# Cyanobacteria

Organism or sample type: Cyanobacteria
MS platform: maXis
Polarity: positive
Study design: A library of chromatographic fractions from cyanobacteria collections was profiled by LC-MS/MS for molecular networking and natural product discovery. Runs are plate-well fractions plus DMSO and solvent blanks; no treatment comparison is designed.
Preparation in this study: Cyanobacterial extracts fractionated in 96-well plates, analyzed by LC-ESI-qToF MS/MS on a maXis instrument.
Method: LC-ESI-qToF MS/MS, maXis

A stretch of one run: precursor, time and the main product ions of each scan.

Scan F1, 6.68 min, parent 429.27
161.14=2
226.95=1
309.21=2
310.23=2
369.24=58
370.24=17
371.25=1
429.26=100

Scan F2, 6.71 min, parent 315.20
109.10=8
155.01=8
161.13=7
165.06=8
219.11=10
289.16=7
295.10=7
297.26=6
313.12=12
313.21=6
315.19=100
315.24=6

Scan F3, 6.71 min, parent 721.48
177.09=4
203.18=4
254.61=5
268.88=4
297.29=4
315.19=100
315.33=5
316.19=20
317.20=7
319.16=4
319.22=13
369.24=50
370.24=9
421.69=5
429.26=45
430.26=11
431.26=6
434.80=4
605.78=4
661.44=5
673.78=4
719.47=6

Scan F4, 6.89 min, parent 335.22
110.03=6
173.10=7
193.08=10
203.16=6
223.13=10
228.16=6
234.16=100
235.16=8
236.16=6
248.15=6
249.15=8
261.14=6
267.16=10
275.16=14
294.91=6
307.16=6
333.16=6
333.20=8
333.33=6
335.22=20
335.26=7
335.32=6

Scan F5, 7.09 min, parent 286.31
103.46=9
110.97=6
111.12=7
181.13=7
205.17=6
243.15=7
281.06=8
284.33=35
286.31=100

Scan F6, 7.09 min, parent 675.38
177.53=6
215.16=7
250.11=5
251.13=6
275.72=6
293.05=7
332.20=9
348.10=5
349.18=100
350.18=24
351.20=9
367.19=13
367.23=8
370.25=6
371.17=7
383.22=9
390.22=6
399.90=7
412.87=5
439.39=6
595.82=8
605.51=7

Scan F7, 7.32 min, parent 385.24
177.09=20
217.12=10
218.13=16
231.14=13
232.14=8
244.14=9
257.15=98
258.15=31
274.15=8
289.14=10
297.18=23
298.19=100
299.19=44
315.19=33
316.20=8
325.71=9
339.19=22
367.22=13
383.21=24
385.17=15
385.23=54
385.29=10

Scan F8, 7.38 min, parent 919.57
173.14=2
201.16=2
213.17=2
291.21=14
292.21=4
351.23=26
352.23=5
353.23=2
411.25=25
412.25=4
413.26=2
471.27=100
472.27=25
473.27=5

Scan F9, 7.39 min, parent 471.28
145.13=4
147.15=2
159.15=3
199.20=2
269.29=9
291.28=21
292.28=5
351.31=69
352.32=14
353.32=5
411.35=100
412.35=29
413.36=2
471.39=34

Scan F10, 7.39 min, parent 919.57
269.29=3
291.28=15
292.28=4
351.31=29
352.32=10
411.35=28
412.35=7
413.36=3
471.39=100
472.39=27
473.39=6

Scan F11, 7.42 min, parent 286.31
125.12=9
136.14=8
140.03=7
161.18=10
185.17=7
200.20=8
200.90=8
221.00=7
229.27=7
230.01=9
241.09=7
241.22=7
255.15=8
268.36=8
269.29=7
270.29=8
284.36=8
284.40=17
286.38=100

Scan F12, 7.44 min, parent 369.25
157.10=7
235.15=7
241.15=7
269.14=7
271.04=7
289.25=5
291.20=6
306.00=6
309.21=6
322.52=7
340.14=8
343.25=5
367.22=26
367.36=6
369.24=100
